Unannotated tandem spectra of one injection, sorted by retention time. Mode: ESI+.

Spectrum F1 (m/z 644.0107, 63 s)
269.9344(6) / 289.9446(7) / 337.1942(6) / 378.9519(8) / 455.9919(11) / 497.0115(6) / 540.0037(10) / 562.0109(8) / 582.0027(10) / 602.0222(70) / 603.0391(14) / 617.9875(7) / 638.9814(7) / 644.0137(100)

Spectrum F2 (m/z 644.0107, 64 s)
125.9929(8) / 290.9243(7) / 352.9446(6) / 393.9531(6) / 498.0038(6) / 517.9969(8) / 538.0170(6) / 542.0072(7) / 562.0115(6) / 582.0086(15) / 602.0228(70) / 603.0395(20) / 637.9631(6) / 644.0146(100)

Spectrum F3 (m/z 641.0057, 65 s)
268.9937(3) / 318.0165(3) / 458.9768(3) / 476.2478(4) / 482.8301(4) / 500.0199(4) / 518.0005(9) / 540.0077(4) / 562.0118(3) / 582.0156(8) / 601.3538(5) / 601.9341(5) / 602.0202(100) / 603.0262(11)

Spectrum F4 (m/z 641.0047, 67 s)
125.9943(5) / 219.9423(5) / 297.9967(6) / 337.1934(5) / 491.0079(4) / 528.7551(5) / 540.0029(5) / 561.9968(4) / 582.0079(8) / 602.0243(100) / 602.1210(4) / 603.0269(8) / 621.9568(4) / 641.0037(16)

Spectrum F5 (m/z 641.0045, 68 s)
125.9906(4) / 239.1314(4) / 250.9375(4) / 518.0095(8) / 540.0046(9) / 562.0010(5) / 562.0272(5) / 582.0258(13) / 601.9504(6) / 602.0214(100) / 603.0265(14) / 604.0322(7) / 615.9678(4) / 641.0075(9)

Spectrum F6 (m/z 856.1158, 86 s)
196.8551(5) / 235.0933(100) / 236.0948(11) / 362.9845(7) / 403.9933(5) / 419.0725(5) / 538.5005(5) / 622.0270(8) / 623.0168(5) / 643.9658(7) / 644.0135(20) / 661.0042(5) / 714.9612(4) / 720.0109(5)

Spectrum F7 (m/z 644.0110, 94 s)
248.9821(7) / 331.9416(7) / 455.9818(10) / 518.0051(18) / 520.0085(7) / 540.0087(9) / 542.0035(8) / 582.0305(15) / 602.0174(99) / 603.0316(13) / 604.0226(13) / 639.9884(9) / 641.0045(9) / 644.0055(100)

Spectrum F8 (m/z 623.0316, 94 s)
289.9433(6) / 331.9530(10) / 351.9594(8) / 393.9705(21) / 413.9783(13) / 415.9726(13) / 455.9887(18) / 457.9859(6) / 475.9933(19) / 477.9900(37) / 540.0067(98) / 541.0103(11) / 558.0179(33) / 623.0338(100)

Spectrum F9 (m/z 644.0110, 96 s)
155.0087(7) / 310.9890(7) / 373.9542(8) / 416.0584(8) / 453.9841(7) / 477.9936(8) / 518.0012(16) / 522.0003(8) / 538.0120(8) / 582.0264(14) / 602.0240(93) / 603.0303(20) / 639.9630(12) / 644.0112(100)

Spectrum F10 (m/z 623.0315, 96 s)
289.9435(7) / 331.9552(10) / 351.9596(8) / 393.9704(21) / 413.9770(14) / 415.9709(14) / 455.9866(19) / 457.9838(7) / 475.9930(21) / 477.9892(37) / 540.0052(100) / 541.0084(13) / 558.0168(35) / 623.0320(95)

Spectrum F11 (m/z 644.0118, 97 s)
259.0588(6) / 332.9842(6) / 351.9634(6) / 393.9703(7) / 518.0038(7) / 540.0096(11) / 582.0114(9) / 601.9368(6) / 602.0253(97) / 603.0269(15) / 617.9792(6) / 637.9910(7) / 639.9818(8) / 644.0134(100)

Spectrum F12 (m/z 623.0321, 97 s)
289.9432(6) / 331.9536(12) / 351.9615(8) / 393.9703(21) / 413.9774(13) / 415.9738(13) / 455.9875(19) / 457.9836(7) / 475.9933(21) / 477.9898(40) / 540.0070(100) / 541.0092(12) / 558.0173(35) / 623.0328(97)

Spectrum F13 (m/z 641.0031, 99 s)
187.0257(3) / 332.1665(4) / 389.2953(3) / 455.9973(7) / 460.9792(4) / 461.1001(4) / 518.0009(10) / 537.9991(4) / 562.0057(3) / 582.0171(12) / 583.0220(4) / 601.9390(4) / 602.0201(100) / 603.0250(23)

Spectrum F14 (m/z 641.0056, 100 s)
461.9028(3) / 500.0499(3) / 518.0062(4) / 519.0046(3) / 540.0024(4) / 542.0025(4) / 563.0140(4) / 582.0081(8) / 601.9640(3) / 602.0251(100) / 603.0140(9) / 604.0275(3) / 630.6394(3) / 641.0142(16)

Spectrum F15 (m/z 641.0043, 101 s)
398.1242(3) / 518.0116(6) / 520.0056(3) / 539.9402(4) / 540.0073(4) / 562.0083(4) / 563.0169(4) / 575.0809(3) / 582.0123(5) / 602.0251(100) / 603.0291(18) / 631.0114(4) / 637.9566(4) / 640.9990(9)

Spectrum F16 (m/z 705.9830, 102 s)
135.0267(8) / 311.0234(7) / 369.0555(7) / 538.0101(8) / 582.0108(19) / 602.0237(63) / 604.0239(9) / 622.0607(8) / 637.9859(10) / 643.9240(7) / 644.0112(100) / 645.0116(42) / 686.9699(9) / 705.9861(59)

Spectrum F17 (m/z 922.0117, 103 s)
192.0425(5) / 223.0596(6) / 297.1394(6) / 298.8914(5) / 302.1409(6) / 326.1628(5) / 535.4573(6) / 607.8561(6) / 622.0402(5) / 644.0147(12) / 677.9928(5) / 697.9868(6) / 759.0165(5) / 922.0102(100)

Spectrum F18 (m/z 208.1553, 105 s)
100.1149(56) / 101.1124(8) / 114.1023(4) / 116.0703(11) / 120.0899(6) / 127.1025(4) / 128.1110(8) / 128.1348(5) / 156.0951(5) / 158.0912(10) / 170.1272(5) / 175.1203(100) / 176.1224(7) / 185.0970(9)

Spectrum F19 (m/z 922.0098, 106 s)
154.9432(5) / 231.0154(6) / 265.0966(6) / 303.8500(5) / 484.9527(6) / 560.0458(6) / 581.8750(7) / 604.1025(6) / 622.0323(13) / 626.9193(6) / 644.0314(7) / 651.5059(5) / 789.9810(5) / 922.0154(100)

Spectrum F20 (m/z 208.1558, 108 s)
95.0888(6) / 98.0642(5) / 99.0932(5) / 100.1128(63) / 101.1180(6) / 113.0602(5) / 116.0719(26) / 130.0930(11) / 157.0882(5) / 158.0869(11) / 175.1204(100) / 176.1193(15) / 185.1051(11) / 201.0995(8)

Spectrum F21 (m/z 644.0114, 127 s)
99.9942(7) / 170.9759(6) / 242.9372(6) / 373.9644(7) / 475.9991(6) / 518.0065(19) / 582.0197(22) / 583.0203(7) / 602.0206(96) / 603.0232(17) / 637.9797(7) / 639.9647(7) / 642.0101(6) / 644.0157(100)

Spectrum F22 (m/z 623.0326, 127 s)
289.9443(7) / 331.9554(12) / 351.9628(8) / 393.9708(18) / 413.9806(14) / 415.9737(15) / 455.9895(20) / 457.9850(5) / 475.9957(20) / 477.9905(35) / 540.0075(100) / 541.0124(11) / 558.0198(31) / 623.0325(93)

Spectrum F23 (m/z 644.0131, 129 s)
120.9735(6) / 163.0050(12) / 393.9696(13) / 476.0110(7) / 538.0247(7) / 540.0116(13) / 579.9581(8) / 582.0194(12) / 602.0212(100) / 603.0287(21) / 637.9913(11) / 639.9763(10) / 640.9733(7) / 644.0120(87)

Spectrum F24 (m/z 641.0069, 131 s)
212.9122(5) / 313.2090(4) / 455.9964(5) / 517.9898(5) / 519.9807(4) / 538.0013(4) / 540.0085(9) / 542.0218(5) / 582.0172(14) / 593.1564(4) / 601.9299(4) / 602.0261(100) / 603.0251(12) / 641.0042(4)

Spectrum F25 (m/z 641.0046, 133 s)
186.0915(3) / 331.2125(4) / 455.9866(4) / 471.7529(4) / 489.2397(4) / 539.9999(10) / 582.0141(8) / 595.0688(3) / 602.0220(100) / 603.0263(10) / 604.0312(5) / 619.9733(4) / 622.0769(6) / 641.0101(15)

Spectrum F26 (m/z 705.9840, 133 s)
182.0556(5) / 232.9321(6) / 424.2299(6) / 532.4899(8) / 549.9703(8) / 582.0165(8) / 602.0272(36) / 622.0453(8) / 643.1779(6) / 644.0092(100) / 645.0069(15) / 645.0433(13) / 685.9922(6) / 705.9743(33)

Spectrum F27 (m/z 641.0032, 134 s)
266.9930(4) / 330.9797(4) / 332.9549(5) / 517.9087(4) / 518.0033(4) / 540.0148(11) / 562.0247(4) / 582.0266(12) / 602.0250(100) / 603.0125(12) / 603.0444(10) / 604.0706(4) / 622.0312(6) / 637.9495(6)

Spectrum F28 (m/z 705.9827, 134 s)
207.0540(7) / 351.0663(9) / 409.1090(6) / 427.1279(8) / 475.9841(6) / 582.0095(6) / 582.0416(7) / 602.0289(45) / 603.0314(9) / 644.0098(100) / 645.0210(10) / 685.9854(10) / 686.9781(8) / 705.9855(77)

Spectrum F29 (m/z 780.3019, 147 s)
252.0611(8) / 269.0384(11) / 314.0587(8) / 323.0436(9) / 354.0988(8) / 381.1056(9) / 426.1213(13) / 566.1905(8) / 620.7895(8) / 622.0377(10) / 633.2120(17) / 763.2828(9) / 778.3051(8) / 780.3005(100)

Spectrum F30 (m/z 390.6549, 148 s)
113.0612(100) / 149.0239(12) / 251.0359(8) / 282.0510(10) / 284.0730(11) / 289.0463(8) / 294.0555(14) / 297.0773(11) / 305.0690(9) / 309.0532(12) / 310.0592(10) / 346.0854(11) / 348.0923(9) / 378.1057(10)

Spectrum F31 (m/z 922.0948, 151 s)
226.0273(3) / 279.0909(1) / 287.1385(1) / 301.0735(100) / 301.1385(1) / 302.0746(16) / 303.0689(9) / 305.1598(1) / 497.0639(1) / 569.0682(1) / 622.0377(1) / 623.0516(1) / 759.1107(1)

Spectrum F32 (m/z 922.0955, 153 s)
146.0657(1) / 226.0241(4) / 301.0712(100) / 302.0735(10) / 303.0726(3) / 304.0710(2) / 342.0972(1) / 644.0059(2)

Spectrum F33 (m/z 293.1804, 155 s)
102.0937(58) / 103.0984(5) / 119.8421(4) / 123.1166(25) / 137.0155(4) / 145.0490(25) / 190.0063(4) / 201.0946(6) / 202.1080(100) / 203.1139(17) / 204.1117(5) / 284.1889(4) / 287.1606(5) / 291.1665(6)

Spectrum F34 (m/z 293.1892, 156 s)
102.0927(25) / 120.0781(4) / 123.1186(18) / 135.1168(6) / 136.0839(3) / 145.0495(9) / 146.0509(5) / 177.0048(3) / 184.1685(4) / 200.0918(3) / 202.1076(100) / 203.1109(10) / 228.1194(9) / 285.1924(3)

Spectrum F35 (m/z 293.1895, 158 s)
102.0937(24) / 103.0991(5) / 123.1181(12) / 128.1095(6) / 145.0500(18) / 153.1158(5) / 171.0455(5) / 173.1281(5) / 193.1449(5) / 202.1068(100) / 220.1053(5) / 231.1224(5) / 234.0594(5) / 291.1561(10)

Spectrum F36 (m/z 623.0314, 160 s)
289.9432(7) / 331.9546(12) / 351.9598(9) / 393.9705(21) / 413.9770(14) / 415.9718(13) / 455.9872(19) / 457.9843(6) / 475.9944(24) / 477.9893(39) / 540.0061(100) / 541.0059(12) / 558.0167(32) / 623.0339(95)

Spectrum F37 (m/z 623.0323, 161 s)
289.9434(7) / 331.9538(13) / 351.9608(9) / 393.9710(26) / 413.9757(16) / 415.9727(17) / 455.9881(20) / 457.9839(7) / 475.9943(25) / 477.9901(42) / 540.0066(100) / 541.0078(12) / 558.0172(37) / 623.0331(91)

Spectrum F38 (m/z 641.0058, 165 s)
212.1047(4) / 288.1568(5) / 369.1964(6) / 437.9556(4) / 518.0151(4) / 520.6935(4) / 540.0157(4) / 582.0120(16) / 599.9701(4) / 601.9614(6) / 602.0240(100) / 603.0209(16) / 604.0447(4) / 641.0091(7)

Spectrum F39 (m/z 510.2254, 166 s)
111.0570(7) / 127.0334(14) / 145.0449(8) / 203.0715(15) / 221.0807(48) / 235.1341(7) / 245.1188(14) / 263.1272(10) / 389.1547(13) / 407.1581(15) / 408.1664(8) / 466.2348(100) / 467.2375(33) / 468.2332(8)

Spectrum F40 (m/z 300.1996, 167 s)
99.0458(20) / 115.0371(9) / 123.1217(35) / 142.0903(17) / 143.0949(20) / 144.1041(29) / 145.0512(15) / 159.0654(46) / 202.1083(95) / 203.1122(14) / 216.1219(100) / 217.1240(14) / 227.1408(45) / 245.1504(40)

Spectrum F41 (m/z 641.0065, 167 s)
154.1069(6) / 215.1323(7) / 277.1429(6) / 336.1533(7) / 359.1656(6) / 381.1217(7) / 489.1440(6) / 517.9973(9) / 540.0183(9) / 602.0235(100) / 603.0342(15) / 603.0712(8) / 622.0439(6) / 641.0055(23)

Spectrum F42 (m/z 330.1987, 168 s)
116.0693(18) / 116.1068(100) / 122.0663(9) / 123.1164(18) / 166.0596(25) / 173.1292(13) / 205.1389(10) / 220.1056(14) / 229.1503(9) / 233.1377(19) / 237.1364(27) / 245.0698(11) / 261.1337(16) / 279.1412(19)

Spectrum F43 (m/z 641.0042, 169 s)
213.1348(4) / 311.1713(5) / 325.0886(5) / 329.1843(6) / 331.2191(5) / 391.1230(5) / 518.0071(5) / 540.0214(10) / 580.3756(5) / 582.0118(7) / 601.9321(5) / 602.0249(100) / 603.0190(13) / 641.0070(7)

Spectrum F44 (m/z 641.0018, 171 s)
193.0869(4) / 226.9809(4) / 305.1621(4) / 417.9579(4) / 472.2740(4) / 476.0019(5) / 479.9834(4) / 497.5332(4) / 582.0096(7) / 597.2480(4) / 602.0253(100) / 603.0310(8) / 604.0344(5) / 637.9956(5)

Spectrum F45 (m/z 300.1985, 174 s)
102.0930(46) / 115.0409(7) / 123.1192(28) / 124.1228(8) / 143.1190(11) / 145.0519(13) / 159.0643(15) / 202.1062(100) / 203.1096(12) / 216.1230(61) / 217.1295(14) / 228.1309(5) / 239.0898(20) / 284.1841(5)

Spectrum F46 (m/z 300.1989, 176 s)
102.0937(32) / 123.1164(22) / 143.1155(7) / 145.0468(13) / 159.0634(16) / 193.1390(15) / 202.1061(100) / 203.0692(9) / 216.1226(65) / 217.1307(8) / 221.0828(10) / 235.1320(6) / 239.0887(23) / 245.1131(10)

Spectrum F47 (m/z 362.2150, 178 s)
114.1281(100) / 115.1335(18) / 161.0954(7) / 175.1201(23) / 203.1164(7) / 214.0874(12) / 231.1130(13) / 257.1611(21) / 261.1961(8) / 271.1682(14) / 278.0844(8) / 281.1562(7) / 295.1097(10) / 344.1973(15)

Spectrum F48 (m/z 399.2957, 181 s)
104.1085(19) / 114.0943(4) / 115.9594(5) / 116.0712(4) / 159.0946(5) / 171.1497(18) / 172.1528(4) / 183.1535(6) / 199.1429(9) / 201.1591(100) / 202.1600(9) / 208.0622(32) / 213.1220(6) / 218.0511(4)

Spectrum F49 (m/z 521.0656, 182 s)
205.0210(13) / 229.0460(10) / 231.0167(18) / 253.0020(9) / 263.0629(19) / 273.1013(13) / 283.1052(8) / 291.0605(15) / 292.0600(9) / 313.0824(16) / 341.2334(8) / 427.1100(12) / 429.1317(37) / 521.0672(100)

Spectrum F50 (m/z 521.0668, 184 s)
178.0548(16) / 179.0673(7) / 203.9499(7) / 231.0112(11) / 237.1023(7) / 248.0657(9) / 263.0733(8) / 285.0802(12) / 291.0607(19) / 429.1180(37) / 430.1282(11) / 433.1144(9) / 455.1057(13) / 521.0641(100)

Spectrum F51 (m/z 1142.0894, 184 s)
205.0292(1) / 229.0409(1) / 291.0605(3) / 313.0759(1) / 429.1227(2) / 455.1056(2) / 456.1060(1) / 521.0662(100) / 522.0677(20) / 523.0666(12) / 524.0657(2)

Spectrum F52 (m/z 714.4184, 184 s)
175.0932(8) / 211.1474(6) / 332.1445(12) / 446.2254(8) / 460.2484(11) / 488.2495(16) / 521.0684(7) / 553.2897(7) / 573.3153(7) / 601.3427(8) / 684.4063(10) / 696.4009(22) / 697.4045(8) / 714.4133(100)

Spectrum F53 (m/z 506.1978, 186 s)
113.0609(100) / 114.0634(13) / 185.1006(15) / 268.0701(9) / 276.0662(12) / 296.0706(12) / 326.0534(12) / 340.0394(9) / 388.1357(11) / 394.1114(9) / 397.1176(9) / 420.1037(9) / 480.1296(10) / 492.1657(12)

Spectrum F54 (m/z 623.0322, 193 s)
289.9437(7) / 331.9538(12) / 351.9589(9) / 393.9698(23) / 413.9754(15) / 415.9712(15) / 455.9872(21) / 457.9824(7) / 475.9933(24) / 477.9893(40) / 540.0049(100) / 541.0070(11) / 558.0159(35) / 623.0293(94)

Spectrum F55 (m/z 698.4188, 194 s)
185.0914(5) / 197.1448(5) / 227.1786(9) / 365.2638(6) / 403.1520(4) / 472.2523(7) / 585.3277(10) / 585.3693(4) / 613.3619(14) / 614.3801(4) / 670.4156(5) / 680.4202(14) / 681.3912(5) / 698.4199(100)

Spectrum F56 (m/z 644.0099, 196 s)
185.0974(13) / 280.1273(20) / 540.0087(19) / 540.2847(16) / 541.2776(13) / 582.0144(21) / 597.2986(40) / 598.3085(17) / 602.0221(43) / 603.0438(11) / 641.3301(100) / 641.5096(11) / 642.3273(48) / 644.0099(35)

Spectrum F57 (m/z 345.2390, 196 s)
114.1293(100) / 115.1330(9) / 120.0827(11) / 175.0759(9) / 175.1205(20) / 185.1026(10) / 203.0708(7) / 221.0834(13) / 233.1669(29) / 234.1730(6) / 245.1193(9) / 261.1575(8) / 271.1810(7) / 288.2038(12)

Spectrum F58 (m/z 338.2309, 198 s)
100.1132(100) / 101.1160(11) / 114.0939(8) / 114.1276(5) / 120.0818(44) / 142.0879(8) / 175.1193(43) / 185.1028(19) / 233.1642(56) / 234.1115(8) / 234.1682(8) / 261.1571(13) / 271.1775(15) / 288.2020(22)

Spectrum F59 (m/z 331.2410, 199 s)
100.1136(3) / 101.1165(2) / 114.1289(100) / 115.1328(9) / 130.0988(70) / 131.0999(5) / 175.1202(4) / 198.1278(2) / 210.1493(5) / 227.1773(2) / 261.1968(8) / 262.1990(2) / 289.1909(17) / 290.1927(3)

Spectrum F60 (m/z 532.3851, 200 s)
114.1292(100) / 115.1338(17) / 116.0708(4) / 168.1067(4) / 210.1457(8) / 225.1368(4) / 261.1927(15) / 289.1892(36) / 290.1916(6) / 297.1454(6) / 402.2746(30) / 403.2809(16) / 404.2725(4) / 515.3575(9)

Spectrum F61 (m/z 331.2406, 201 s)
100.1145(1) / 114.0943(1) / 114.1290(100) / 115.1329(8) / 130.0986(70) / 131.1016(7) / 210.1510(5) / 261.1955(9) / 262.2024(2) / 266.0812(2) / 289.1913(17) / 290.1936(6)

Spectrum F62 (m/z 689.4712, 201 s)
114.1283(49) / 115.1312(4) / 175.1183(13) / 185.1043(7) / 261.1944(9) / 271.1783(4) / 288.2028(8) / 289.1906(18) / 401.2863(3) / 402.2743(40) / 403.2793(9) / 515.3599(23) / 516.3583(6) / 689.4713(100)

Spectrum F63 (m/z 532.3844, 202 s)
114.1284(100) / 175.1202(5) / 178.0645(6) / 203.0663(6) / 233.1667(5) / 245.1144(5) / 261.1933(21) / 273.1841(5) / 288.2016(7) / 289.1857(30) / 374.3276(5) / 402.2805(20) / 515.3621(7) / 516.3566(8)

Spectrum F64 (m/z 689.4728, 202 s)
114.1291(52) / 115.1326(4) / 175.1197(10) / 185.1043(7) / 261.1965(8) / 288.2033(5) / 289.1923(20) / 290.1976(5) / 401.2845(2) / 402.2757(36) / 403.2788(8) / 515.3604(22) / 516.3635(7) / 689.4736(100)

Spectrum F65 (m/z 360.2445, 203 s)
100.1148(36) / 114.1298(100) / 115.1319(5) / 128.1116(5) / 136.0777(24) / 175.1188(19) / 185.1049(15) / 199.1826(4) / 249.1591(26) / 250.1636(4) / 253.1704(4) / 277.1553(3) / 285.1932(6) / 302.2175(11)

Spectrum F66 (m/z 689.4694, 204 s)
114.1290(67) / 115.1326(5) / 175.1187(13) / 185.1035(8) / 261.1956(11) / 288.2028(6) / 289.1908(21) / 290.1960(3) / 357.2159(3) / 402.2751(36) / 403.2771(11) / 515.3583(23) / 516.3621(7) / 689.4709(100)

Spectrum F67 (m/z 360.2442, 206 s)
100.1136(20) / 114.1074(6) / 114.1292(100) / 120.0834(6) / 136.0767(8) / 159.0821(4) / 175.1176(22) / 185.1035(9) / 203.1238(5) / 249.1578(9) / 251.1198(5) / 253.1641(5) / 277.1537(8) / 302.2182(5)

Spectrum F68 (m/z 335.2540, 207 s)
100.1144(30) / 101.1163(2) / 114.1295(100) / 115.1331(7) / 128.1087(2) / 130.0976(2) / 156.0999(2) / 175.1181(10) / 185.0994(7) / 199.1774(14) / 227.1668(4) / 241.1901(1) / 285.1766(3) / 302.2130(5)

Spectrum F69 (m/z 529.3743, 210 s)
100.1146(48) / 114.1287(27) / 115.1336(13) / 120.0836(14) / 156.1051(8) / 165.0544(10) / 185.0995(8) / 233.1613(9) / 277.1752(100) / 278.1891(11) / 289.1886(13) / 290.1868(9) / 388.2636(9) / 402.2828(17)

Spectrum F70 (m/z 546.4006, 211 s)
100.1152(13) / 114.1293(100) / 115.1318(7) / 120.0852(5) / 185.1004(7) / 224.1655(9) / 261.1972(9) / 289.1899(38) / 290.1916(4) / 388.2529(7) / 402.2697(23) / 403.2711(5) / 529.3762(9) / 530.3826(6)

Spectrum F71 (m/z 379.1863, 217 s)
102.0958(2) / 120.0809(4) / 166.0533(6) / 178.0517(17) / 179.0550(3) / 192.0680(2) / 195.1202(2) / 220.0601(5) / 220.0977(100) / 221.0993(13) / 222.0772(2) / 234.1145(26) / 235.1142(4) / 377.1882(3)

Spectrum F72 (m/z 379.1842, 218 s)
101.0721(5) / 120.0865(5) / 166.0493(14) / 175.0828(6) / 178.0498(21) / 185.0915(6) / 204.0699(10) / 220.0653(10) / 220.0982(100) / 221.1022(10) / 222.0813(9) / 232.0603(11) / 234.1108(17) / 251.1453(5)

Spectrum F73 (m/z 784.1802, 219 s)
126.0248(3) / 185.0979(100) / 186.1019(10) / 187.0960(4) / 555.0878(7) / 556.1023(3) / 569.1061(3) / 681.1155(5) / 682.1240(3) / 740.1896(76) / 741.1936(31) / 742.1954(13) / 743.1983(2) / 784.1799(15)

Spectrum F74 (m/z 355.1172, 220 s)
100.1141(13) / 114.1295(34) / 120.0803(14) / 239.0700(100) / 240.0731(12) / 249.0902(16) / 253.0850(11) / 266.0554(14) / 267.1021(18) / 277.0851(12) / 279.1018(10) / 281.0803(66) / 282.0829(11) / 308.1022(11)

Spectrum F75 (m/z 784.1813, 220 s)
126.0267(4) / 185.0982(100) / 186.0996(9) / 187.0943(3) / 424.0726(3) / 537.0917(2) / 555.0969(6) / 569.1018(2) / 681.1185(6) / 682.1303(4) / 740.1910(63) / 741.1923(33) / 742.1883(9) / 784.1778(14)

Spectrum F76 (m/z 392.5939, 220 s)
126.0256(19) / 127.0307(4) / 157.0680(5) / 170.0734(4) / 185.0985(100) / 186.1028(14) / 187.0971(6) / 217.0537(5) / 229.0543(5) / 229.0878(4) / 258.0517(18) / 277.1576(5) / 300.0615(20) / 301.0622(4)

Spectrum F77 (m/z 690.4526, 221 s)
114.1282(100) / 115.1314(8) / 227.1759(8) / 261.1952(21) / 272.1627(7) / 289.1895(57) / 290.1916(15) / 357.2187(9) / 402.2761(100) / 403.2774(28) / 515.3598(81) / 516.3604(26) / 517.3663(6) / 690.4548(8)

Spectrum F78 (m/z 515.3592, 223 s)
114.1301(12) / 177.0668(10) / 178.0629(81) / 179.0663(13) / 187.0504(10) / 198.0339(12) / 205.0612(18) / 231.0139(100) / 234.0631(31) / 263.1016(11) / 287.0418(99) / 288.0446(13) / 289.0422(19) / 424.1032(20)

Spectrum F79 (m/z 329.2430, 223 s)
100.1133(33) / 112.0866(15) / 114.1295(100) / 115.1317(17) / 120.0873(9) / 129.1536(6) / 202.1068(16) / 210.0413(8) / 211.0480(6) / 233.1616(9) / 254.0922(8) / 265.0392(7) / 289.1917(11) / 311.2151(5)

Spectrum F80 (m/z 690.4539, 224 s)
114.1290(100) / 115.1304(10) / 210.1491(7) / 227.1744(10) / 261.1977(15) / 272.1607(5) / 289.1879(38) / 290.1937(11) / 357.2169(8) / 402.2727(76) / 403.2782(19) / 515.3578(77) / 516.3676(24) / 690.4533(6)

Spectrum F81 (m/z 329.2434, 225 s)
95.0869(5) / 100.1128(9) / 112.0880(9) / 114.1294(100) / 115.1330(5) / 120.0822(6) / 198.0315(6) / 202.1073(10) / 207.1041(6) / 225.0907(7) / 233.1645(13) / 239.1028(7) / 245.1444(5) / 289.1932(15)

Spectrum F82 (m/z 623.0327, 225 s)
289.9436(8) / 331.9524(12) / 351.9590(8) / 393.9709(22) / 413.9756(13) / 415.9724(16) / 455.9886(20) / 457.9844(5) / 475.9940(21) / 477.9906(38) / 540.0066(100) / 541.0115(12) / 558.0172(36) / 623.0330(93)

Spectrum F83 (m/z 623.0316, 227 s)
289.9411(9) / 331.9515(11) / 351.9580(9) / 393.9692(22) / 413.9744(15) / 415.9695(13) / 455.9854(21) / 457.9803(8) / 475.9914(21) / 477.9875(41) / 540.0042(100) / 541.0084(12) / 558.0157(36) / 623.0297(97)

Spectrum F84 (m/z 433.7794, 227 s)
100.0990(11) / 100.1141(29) / 114.1289(100) / 141.0679(11) / 160.0853(11) / 233.1684(34) / 243.1379(9) / 247.1006(9) / 262.1639(11) / 336.0791(23) / 338.1797(13) / 348.1624(12) / 363.9846(10) / 388.2612(13)

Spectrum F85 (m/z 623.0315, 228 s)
289.9438(6) / 331.9538(12) / 351.9604(9) / 393.9711(25) / 413.9770(15) / 415.9724(13) / 455.9865(20) / 457.9821(6) / 475.9936(23) / 477.9894(37) / 540.0061(100) / 541.0086(13) / 558.0172(32) / 623.0322(86)

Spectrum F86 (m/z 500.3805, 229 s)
114.1291(8) / 118.1243(22) / 143.1187(22) / 157.0990(7) / 171.1147(7) / 185.1652(100) / 186.1668(14) / 213.1607(82) / 214.1640(11) / 242.1860(9) / 252.1741(11) / 270.1806(85) / 270.2154(13) / 271.1829(11)

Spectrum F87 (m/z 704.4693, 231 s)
100.1138(7) / 114.1290(93) / 115.1320(8) / 224.1646(9) / 261.1963(16) / 289.1904(53) / 290.1941(9) / 303.2014(12) / 371.2314(5) / 402.2748(100) / 403.2773(26) / 529.3749(68) / 530.3778(25) / 704.4705(5)

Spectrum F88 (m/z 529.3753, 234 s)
114.1302(100) / 115.1375(17) / 178.0657(18) / 188.0605(12) / 224.1665(12) / 231.0137(23) / 261.1926(33) / 277.1126(14) / 277.1380(38) / 277.1795(36) / 278.1839(12) / 289.1926(38) / 402.2745(28) / 527.3088(13)

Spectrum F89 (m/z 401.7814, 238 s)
100.1124(14) / 114.1260(100) / 115.1289(9) / 115.9577(9) / 175.1176(11) / 233.1648(22) / 234.1703(7) / 261.1629(12) / 288.1998(19) / 308.9782(6) / 351.0759(6) / 353.0891(9) / 374.2453(17) / 388.2591(13)

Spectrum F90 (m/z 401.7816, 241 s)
114.1280(100) / 115.1300(5) / 120.0795(10) / 191.0235(5) / 225.1669(4) / 233.1643(23) / 239.1413(7) / 261.1603(8) / 288.2021(12) / 298.1922(5) / 313.1339(4) / 374.2435(23) / 399.2040(7) / 400.2021(4)

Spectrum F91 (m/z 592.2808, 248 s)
100.1148(8) / 114.1296(100) / 115.1321(16) / 175.1165(3) / 178.0584(3) / 185.1044(4) / 233.1617(5) / 261.1574(4) / 302.2225(4) / 388.2589(17) / 389.2660(4) / 529.3652(4) / 562.3649(22) / 563.3646(5)

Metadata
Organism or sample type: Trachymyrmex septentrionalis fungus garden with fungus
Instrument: maXis
Method: C18 reverse phase, ESI positive, maXis Q-TOF
Strain: JKS1884
Extract: dichloromethane-methanol 2:1
Material: fungus garden
Title: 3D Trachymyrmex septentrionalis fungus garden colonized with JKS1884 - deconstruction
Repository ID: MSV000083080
